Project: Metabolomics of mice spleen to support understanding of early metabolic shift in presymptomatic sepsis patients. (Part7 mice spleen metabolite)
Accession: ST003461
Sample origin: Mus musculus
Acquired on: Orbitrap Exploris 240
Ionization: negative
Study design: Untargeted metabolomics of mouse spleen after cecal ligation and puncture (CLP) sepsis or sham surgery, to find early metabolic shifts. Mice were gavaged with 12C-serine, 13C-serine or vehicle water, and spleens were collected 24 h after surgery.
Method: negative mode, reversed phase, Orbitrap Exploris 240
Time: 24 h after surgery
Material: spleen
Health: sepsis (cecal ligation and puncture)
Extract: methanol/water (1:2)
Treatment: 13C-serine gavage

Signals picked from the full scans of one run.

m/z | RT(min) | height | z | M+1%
396.078 | 5.11 | 5.1e5 | 1 | 12
345.080 | 5.11 | 1.8e5 | - | -
357.251 | 5.11 | 1.8e5 | - | -
486.221 | 5.11 | 1.8e5 | 1 | 24
415.231 | 5.11 | 1.2e5 | - | -
318.061 | 5.11 | 9.1e4 | - | -
345.178 | 5.11 | 7.7e4 | - | -
382.010 | 5.11 | 6.9e4 | - | -
322.003 | 5.13 | 1.8e5 | 1 | 18
311.974 | 5.13 | 1.5e5 | - | -
594.253 | 5.13 | 1.5e5 | - | -
313.971 | 5.13 | 1.1e5 | - | -
427.007 | 5.13 | 1.0e5 | - | -
428.015 | 5.13 | 8.7e4 | - | -
478.129 | 5.14 | 3.4e5 | - | -
332.032 | 5.14 | 2.7e5 | - | -
488.158 | 5.14 | 2.3e5 | - | -
554.223 | 5.14 | 2.2e5 | - | -
190.018 | 5.14 | 2.1e5 | - | -
269.112 | 5.14 | 1.1e5 | - | -
329.183 | 5.14 | 1.1e5 | - | -
428.215 | 5.14 | 1.0e5 | - | -
202.122 | 5.14 | 8.7e4 | - | -
484.217 | 5.14 | 8.2e4 | - | -
112.040 | 5.14 | 7.9e4 | - | -
404.005 | 5.14 | 7.3e4 | - | -
432.124 | 5.14 | 6.4e4 | - | -
359.230 | 5.14 | 6.2e4 | - | -
327.987 | 5.15 | 4.7e5 | - | -
403.256 | 5.15 | 4.5e5 | - | -
300.042 | 5.15 | 3.3e5 | - | -
658.300 | 5.15 | 3.2e5 | - | -
301.050 | 5.15 | 3.1e5 | - | -
102.949 | 5.15 | 3.0e5 | - | -
291.021 | 5.15 | 2.8e5 | - | -
326.997 | 5.15 | 2.4e5 | - | -
456.168 | 5.15 | 2.4e5 | - | -
385.257 | 5.15 | 2.0e5 | - | -
332.147 | 5.15 | 1.7e5 | - | -
290.013 | 5.15 | 1.6e5 | - | -
317.094 | 5.15 | 1.5e5 | - | -
328.995 | 5.15 | 1.4e5 | - | -
344.051 | 5.15 | 1.1e5 | - | -
342.052 | 5.15 | 1.0e5 | - | -
414.035 | 5.15 | 9.7e4 | - | -
446.980 | 5.15 | 9.4e4 | - | -
293.018 | 5.15 | 9.4e4 | - | -
334.023 | 5.15 | 7.2e4 | - | -
348.996 | 5.15 | 6.9e4 | - | -
393.178 | 5.15 | 6.9e4 | - | -
292.010 | 5.15 | 6.6e4 | - | -
359.024 | 5.15 | 6.6e4 | - | -
315.118 | 5.15 | 6.5e4 | - | -
237.088 | 5.16 | 3.9e5 | 1 | 14
376.066 | 5.16 | 3.0e5 | 1 | 13
423.037 | 5.16 | 1.5e5 | - | -
309.113 | 5.16 | 1.4e5 | - | -
378.040 | 5.16 | 1.4e5 | - | -
483.221 | 5.16 | 1.1e5 | - | -
187.861 | 5.16 | 1.1e5 | - | -
413.008 | 5.16 | 9.7e4 | - | -
392.108 | 5.16 | 8.8e4 | - | -
326.830 | 5.16 | 7.0e4 | - | -
294.110 | 5.17 | 4.1e5 | 1 | 12
531.279 | 5.17 | 1.1e5 | - | -
303.084 | 5.17 | 1.1e5 | - | -
366.215 | 5.17 | 9.2e4 | - | -
402.980 | 5.17 | 8.6e4 | - | -
316.152 | 5.17 | 7.9e4 | - | -
273.065 | 5.17 | 6.8e4 | - | -
465.211 | 5.18 | 1.2e5 | 1 | 24
173.926 | 5.18 | 8.6e4 | - | -
571.219 | 5.18 | 6.7e4 | - | -
212.104 | 5.19 | 5.0e5 | 1 | 10
375.943 | 5.19 | 3.5e5 | 1 | 14
385.972 | 5.19 | 3.4e5 | 1 | 20
235.082 | 5.19 | 2.7e5 | - | -
337.137 | 5.19 | 2.6e5 | - | -
365.071 | 5.19 | 2.6e5 | - | -
320.146 | 5.19 | 2.3e5 | - | -
411.920 | 5.19 | 1.8e5 | - | -
287.055 | 5.19 | 1.8e5 | - | -
343.198 | 5.19 | 1.5e5 | - | -
413.917 | 5.19 | 1.5e5 | - | -
319.066 | 5.19 | 1.3e5 | - | -
419.063 | 5.19 | 1.2e5 | - | -
399.007 | 5.19 | 8.2e4 | - | -
367.048 | 5.19 | 6.9e4 | - | -
374.066 | 5.19 | 6.4e4 | - | -
288.157 | 5.20 | 1.3e5 | - | -
857.955 | 5.20 | 1.1e5 | 2 | 121
457.193 | 5.20 | 6.6e4 | - | -
219.845 | 5.21 | 1.1e5 | - | -
373.173 | 5.21 | 9.4e4 | - | -
522.269 | 5.21 | 8.0e4 | - | -
553.238 | 5.23 | 3.3e5 | - | -
459.997 | 5.23 | 1.0e5 | - | -
221.842 | 5.23 | 6.7e4 | - | -
207.837 | 5.23 | 6.1e4 | - | -
308.125 | 5.24 | 4.5e5 | 1 | 16
329.220 | 5.24 | 2.2e5 | - | -
435.200 | 5.24 | 7.2e4 | - | -
313.971 | 5.25 | 5.6e5 | - | -
324.097 | 5.25 | 4.2e5 | - | -
428.137 | 5.25 | 3.8e5 | - | -
287.034 | 5.25 | 3.1e5 | - | -
286.026 | 5.25 | 2.7e5 | - | -
288.120 | 5.25 | 2.4e5 | - | -
277.005 | 5.25 | 2.3e5 | - | -
476.236 | 5.25 | 1.9e5 | - | -
742.321 | 5.25 | 1.9e5 | - | -
312.982 | 5.25 | 1.9e5 | - | -
351.116 | 5.25 | 1.9e5 | - | -
143.119 | 5.25 | 1.6e5 | - | -
326.094 | 5.25 | 1.4e5 | - | -
303.078 | 5.25 | 1.3e5 | - | -
314.978 | 5.25 | 1.3e5 | - | -
275.997 | 5.25 | 1.2e5 | - | -
255.096 | 5.25 | 9.2e4 | - | -
328.037 | 5.25 | 9.0e4 | - | -
334.980 | 5.25 | 8.9e4 | - | -
330.036 | 5.25 | 8.6e4 | - | -
432.964 | 5.25 | 8.4e4 | - | -
389.990 | 5.25 | 8.2e4 | - | -
188.106 | 5.25 | 8.1e4 | - | -
400.019 | 5.25 | 7.3e4 | - | -
289.034 | 5.25 | 6.9e4 | - | -
315.968 | 5.25 | 6.9e4 | - | -
345.009 | 5.25 | 6.3e4 | - | -
277.994 | 5.25 | 6.2e4 | - | -
454.206 | 5.26 | 5.3e5 | - | -
380.082 | 5.26 | 4.3e5 | 1 | 13
371.071 | 5.26 | 3.1e5 | - | -
412.020 | 5.26 | 2.6e5 | 1 | 16
302.066 | 5.26 | 2.1e5 | - | -
329.085 | 5.26 | 1.7e5 | - | -
449.215 | 5.26 | 1.4e5 | - | -
257.078 | 5.26 | 1.3e5 | - | -
293.055 | 5.26 | 1.2e5 | - | -
334.077 | 5.26 | 1.2e5 | - | -
366.014 | 5.26 | 8.3e4 | - | -
304.063 | 5.26 | 7.2e4 | - | -
411.012 | 5.27 | 2.7e5 | - | -
343.199 | 5.27 | 2.1e5 | - | -
725.847 | 5.27 | 1.4e5 | 2 | 90
400.983 | 5.27 | 9.7e4 | - | -
142.051 | 5.27 | 7.6e4 | - | -
721.200 | 5.27 | 7.1e4 | - | -
401.990 | 5.27 | 7.0e4 | - | -
390.954 | 5.27 | 6.4e4 | - | -
908.475 | 5.28 | 2.2e5 | - | -
362.042 | 5.28 | 1.3e5 | - | -
380.031 | 5.28 | 6.4e4 | - | -
135.902 | 5.29 | 5.0e5 | - | -
346.162 | 5.29 | 4.2e5 | - | -
102.949 | 5.29 | 3.3e5 | - | -
215.869 | 5.29 | 2.2e5 | - | -
227.894 | 5.29 | 1.8e5 | - | -
229.874 | 5.29 | 1.6e5 | - | -
217.866 | 5.29 | 1.6e5 | - | -
137.899 | 5.29 | 1.5e5 | - | -
127.870 | 5.29 | 1.3e5 | - | -
164.836 | 5.29 | 1.3e5 | - | -
256.955 | 5.29 | 1.1e5 | - | -
197.902 | 5.29 | 8.9e4 | - | -
211.918 | 5.29 | 8.8e4 | - | -
249.136 | 5.29 | 8.6e4 | - | -
205.840 | 5.29 | 7.4e4 | - | -
221.843 | 5.29 | 6.9e4 | - | -
344.183 | 5.30 | 5.5e5 | - | -
385.998 | 5.30 | 2.5e5 | - | -
357.961 | 5.30 | 2.3e5 | - | -
375.968 | 5.30 | 2.3e5 | - | -
396.026 | 5.30 | 2.2e5 | - | -
126.881 | 5.30 | 2.1e5 | - | -
125.873 | 5.30 | 2.0e5 | - | -
331.178 | 5.30 | 1.9e5 | - | -
377.965 | 5.30 | 1.4e5 | - | -
332.014 | 5.30 | 1.1e5 | - | -
183.848 | 5.30 | 1.1e5 | - | -
185.845 | 5.30 | 8.0e4 | - | -
326.830 | 5.30 | 7.8e4 | - | -
189.858 | 5.30 | 7.4e4 | - | -
231.871 | 5.30 | 6.8e4 | - | -
170.833 | 5.30 | 6.6e4 | - | -
207.837 | 5.30 | 6.3e4 | - | -
659.302 | 5.31 | 1.9e5 | 1 | 32
502.155 | 5.31 | 1.4e5 | - | -
321.985 | 5.31 | 1.4e5 | - | -
315.168 | 5.31 | 9.8e4 | - | -
486.268 | 5.31 | 6.3e4 | - | -
315.065 | 5.33 | 5.3e5 | 1 | 12
341.013 | 5.33 | 4.7e5 | 1 | 12
342.002 | 5.33 | 4.5e5 | - | -
305.036 | 5.33 | 4.2e5 | 1 | 12
314.057 | 5.33 | 2.1e5 | - | -
460.995 | 5.33 | 2.0e5 | - | -
216.137 | 5.33 | 1.7e5 | - | -
485.207 | 5.33 | 1.6e5 | - | -
365.135 | 5.33 | 1.4e5 | - | -
331.109 | 5.33 | 1.4e5 | - | -
283.128 | 5.33 | 1.3e5 | - | -
558.272 | 5.33 | 1.3e5 | - | -
304.028 | 5.33 | 1.2e5 | - | -
171.150 | 5.33 | 1.1e5 | - | -
368.032 | 5.33 | 9.6e4 | - | -
349.120 | 5.33 | 8.6e4 | - | -
364.019 | 5.33 | 8.1e4 | - | -
428.050 | 5.33 | 7.5e4 | 1 | 30
472.996 | 5.33 | 7.1e4 | - | -
348.039 | 5.33 | 6.7e4 | - | -
383.052 | 5.33 | 6.1e4 | - | -
213.088 | 5.34 | 2.2e5 | - | -
329.133 | 5.34 | 1.7e5 | - | -
356.068 | 5.34 | 1.6e5 | 1 | 17
597.211 | 5.34 | 9.0e4 | - | -
485.183 | 5.34 | 8.9e4 | - | -
251.117 | 5.34 | 6.8e4 | - | -
444.002 | 5.35 | 3.6e5 | 1 | 18
357.214 | 5.35 | 3.4e5 | - | -
613.136 | 5.35 | 3.0e5 | - | -
469.950 | 5.35 | 2.0e5 | - | -
589.932 | 5.35 | 1.5e5 | - | -
433.973 | 5.35 | 1.5e5 | - | -
387.189 | 5.35 | 1.5e5 | - | -
471.946 | 5.35 | 1.3e5 | - | -
332.147 | 5.35 | 1.3e5 | - | -
412.064 | 5.35 | 1.2e5 | - | -
774.448 | 5.35 | 1.2e5 | 2 | 69
395.205 | 5.35 | 7.1e4 | - | -
504.994 | 5.35 | 7.0e4 | - | -
308.102 | 5.35 | 6.8e4 | - | -
408.175 | 5.35 | 6.8e4 | - | -
511.989 | 5.35 | 6.0e4 | - | -
295.094 | 5.36 | 4.8e5 | 1 | 11
488.999 | 5.36 | 3.1e5 | 1 | 17
277.083 | 5.36 | 2.4e5 | - | -
468.942 | 5.36 | 2.1e5 | - | -
381.155 | 5.36 | 2.1e5 | 1 | 19
290.118 | 5.36 | 1.9e5 | - | -
459.171 | 5.36 | 1.8e5 | - | -
478.971 | 5.36 | 1.7e5 | 1 | 28
485.005 | 5.36 | 1.6e5 | - | -
316.152 | 5.36 | 1.5e5 | - | -
470.938 | 5.36 | 1.2e5 | - | -
460.045 | 5.36 | 1.0e5 | - | -
134.048 | 5.36 | 1.0e5 | - | -
302.135 | 5.36 | 9.6e4 | - | -
487.166 | 5.36 | 9.4e4 | - | -
299.919 | 5.36 | 8.8e4 | - | -
450.249 | 5.36 | 6.9e4 | - | -
374.157 | 5.36 | 6.2e4 | - | -
437.053 | 5.37 | 4.6e5 | - | -
289.104 | 5.37 | 4.4e5 | 1 | 16
532.264 | 5.37 | 4.0e5 | - | -
820.327 | 5.37 | 3.8e5 | - | -
392.055 | 5.37 | 2.6e5 | - | -
427.024 | 5.37 | 2.6e5 | - | -
578.270 | 5.37 | 2.3e5 | - | -
131.035 | 5.37 | 1.5e5 | - | -
568.241 | 5.37 | 1.3e5 | - | -
416.995 | 5.37 | 1.2e5 | - | -
445.150 | 5.37 | 9.2e4 | - | -
391.047 | 5.37 | 8.9e4 | - | -
382.026 | 5.37 | 8.6e4 | - | -
418.992 | 5.37 | 8.1e4 | - | -
607.195 | 5.37 | 8.0e4 | - | -
418.003 | 5.37 | 7.5e4 | - | -
394.056 | 5.37 | 7.1e4 | - | -
534.226 | 5.38 | 1.7e5 | 1 | 45
283.076 | 5.38 | 1.2e5 | - | -
387.225 | 5.38 | 1.1e5 | - | -
523.166 | 5.38 | 8.3e4 | - | -
563.747 | 5.38 | 8.0e4 | - | -
575.168 | 5.38 | 7.9e4 | - | -
429.021 | 5.38 | 6.7e4 | - | -
312.095 | 5.39 | 4.7e5 | 1 | 15
102.949 | 5.39 | 3.4e5 | - | -
301.131 | 5.39 | 2.7e5 | - | -
302.066 | 5.39 | 2.6e5 | - | -
411.012 | 5.39 | 1.4e5 | - | -
400.983 | 5.39 | 1.2e5 | - | -
375.225 | 5.39 | 1.2e5 | - | -
522.753 | 5.39 | 1.1e5 | 2 | 88
390.954 | 5.39 | 9.5e4 | - | -
304.063 | 5.39 | 8.4e4 | - | -
329.085 | 5.39 | 7.3e4 | - | -
346.162 | 5.40 | 4.6e5 | 1 | 16
136.910 | 5.40 | 2.5e5 | - | -
515.247 | 5.40 | 1.3e5 | - | -
364.199 | 5.40 | 9.4e4 | - | -
215.868 | 5.41 | 2.9e5 | - | -
125.873 | 5.41 | 2.8e5 | - | -
221.947 | 5.41 | 2.8e5 | - | -
336.859 | 5.41 | 2.5e5 | - | -
180.900 | 5.41 | 2.3e5 | - | -
126.881 | 5.41 | 2.2e5 | - | -
217.866 | 5.41 | 2.0e5 | - | -
229.874 | 5.41 | 1.9e5 | - | -
127.870 | 5.41 | 1.8e5 | - | -
239.903 | 5.41 | 1.7e5 | - | -
137.899 | 5.41 | 1.7e5 | - | -
180.973 | 5.41 | 1.5e5 | - | -
128.878 | 5.41 | 1.4e5 | - | -
819.428 | 5.41 | 1.4e5 | 1 | 42
177.957 | 5.41 | 1.3e5 | - | -
219.845 | 5.41 | 1.3e5 | - | -
681.862 | 5.41 | 1.3e5 | 2 | 79
172.868 | 5.41 | 1.3e5 | - | -
197.902 | 5.41 | 1.2e5 | - | -
256.955 | 5.41 | 1.2e5 | - | -
211.918 | 5.41 | 1.2e5 | - | -
187.861 | 5.41 | 1.1e5 | - | -
307.856 | 5.41 | 1.1e5 | - | -
326.830 | 5.41 | 1.0e5 | - | -
207.837 | 5.41 | 8.8e4 | - | -
138.907 | 5.41 | 7.9e4 | - | -
182.897 | 5.41 | 7.3e4 | - | -
205.840 | 5.41 | 7.2e4 | - | -
167.928 | 5.41 | 7.0e4 | - | -
373.221 | 5.41 | 6.9e4 | - | -
248.887 | 5.41 | 6.8e4 | - | -
189.858 | 5.41 | 6.8e4 | - | -
197.890 | 5.41 | 6.1e4 | - | -
162.839 | 5.42 | 4.1e5 | - | -
160.842 | 5.42 | 3.8e5 | - | -
170.871 | 5.42 | 1.9e5 | - | -
183.848 | 5.42 | 1.3e5 | - | -
470.238 | 5.42 | 9.5e4 | - | -
185.845 | 5.42 | 9.0e4 | - | -
238.858 | 5.42 | 8.7e4 | - | -
257.914 | 5.42 | 7.7e4 | - | -
221.843 | 5.42 | 7.7e4 | - | -
258.916 | 5.42 | 6.7e4 | - | -
123.902 | 5.42 | 6.2e4 | - | -
389.984 | 5.44 | 3.9e5 | 1 | 21
400.013 | 5.44 | 3.6e5 | 1 | 18
410.042 | 5.44 | 3.4e5 | 1 | 17
581.269 | 5.44 | 2.7e5 | 1 | 31
226.120 | 5.44 | 2.2e5 | - | -
459.930 | 5.44 | 2.0e5 | - | -
343.235 | 5.44 | 1.9e5 | - | -
469.959 | 5.44 | 1.7e5 | - | -
479.988 | 5.44 | 1.6e5 | - | -
379.112 | 5.44 | 1.3e5 | - | -
461.926 | 5.44 | 1.2e5 | - | -
221.093 | 5.44 | 1.2e5 | - | -
434.990 | 5.44 | 1.2e5 | - | -
294.123 | 5.44 | 1.1e5 | - | -
365.044 | 5.44 | 1.1e5 | - | -
460.938 | 5.44 | 1.1e5 | - | -
391.235 | 5.44 | 8.8e4 | - | -
932.460 | 5.44 | 8.6e4 | 1 | 47
372.139 | 5.44 | 7.5e4 | - | -
355.015 | 5.44 | 7.4e4 | - | -
304.152 | 5.44 | 6.6e4 | - | -
233.097 | 5.45 | 3.4e5 | - | -
696.296 | 5.45 | 2.2e5 | 1 | 28
745.375 | 5.45 | 1.6e5 | 1 | 37
357.962 | 5.45 | 1.3e5 | - | -
321.985 | 5.45 | 9.6e4 | - | -
359.958 | 5.45 | 8.5e4 | - | -
332.014 | 5.45 | 6.4e4 | - | -
479.239 | 5.46 | 5.4e5 | 1 | 18
489.268 | 5.46 | 5.0e5 | 1 | 19
395.017 | 5.46 | 4.3e5 | 1 | 17
341.085 | 5.46 | 3.1e5 | - | -
384.988 | 5.46 | 3.0e5 | 1 | 18
286.071 | 5.46 | 3.0e5 | - | -
381.155 | 5.46 | 2.5e5 | - | -
506.258 | 5.46 | 2.3e5 | - | -
364.088 | 5.46 | 1.8e5 | - | -
673.353 | 5.46 | 1.7e5 | - | -
374.959 | 5.46 | 1.5e5 | - | -
459.171 | 5.46 | 1.4e5 | - | -
274.141 | 5.46 | 1.3e5 | - | -
557.256 | 5.46 | 1.2e5 | - | -
718.380 | 5.46 | 1.2e5 | 1 | 51
376.956 | 5.46 | 8.8e4 | - | -
408.174 | 5.46 | 8.4e4 | - | -
471.051 | 5.46 | 7.7e4 | - | -
481.079 | 5.46 | 7.7e4 | - | -
383.151 | 5.46 | 7.6e4 | - | -
436.082 | 5.46 | 7.1e4 | - | -
461.022 | 5.46 | 6.6e4 | - | -
316.188 | 5.47 | 5.2e5 | 1 | 16
213.088 | 5.47 | 3.5e5 | - | -
450.149 | 5.47 | 3.5e5 | - | -
245.114 | 5.47 | 2.9e5 | - | -
379.024 | 5.47 | 2.7e5 | - | -
378.016 | 5.47 | 2.5e5 | - | -
258.146 | 5.47 | 1.6e5 | - | -
367.987 | 5.47 | 1.5e5 | - | -
357.214 | 5.47 | 1.3e5 | - | -
430.181 | 5.47 | 1.0e5 | - | -
347.086 | 5.47 | 8.8e4 | - | -
403.964 | 5.48 | 1.9e5 | - | -
359.183 | 5.48 | 1.7e5 | - | -
405.961 | 5.48 | 1.3e5 | - | -
368.994 | 5.48 | 6.8e4 | - | -
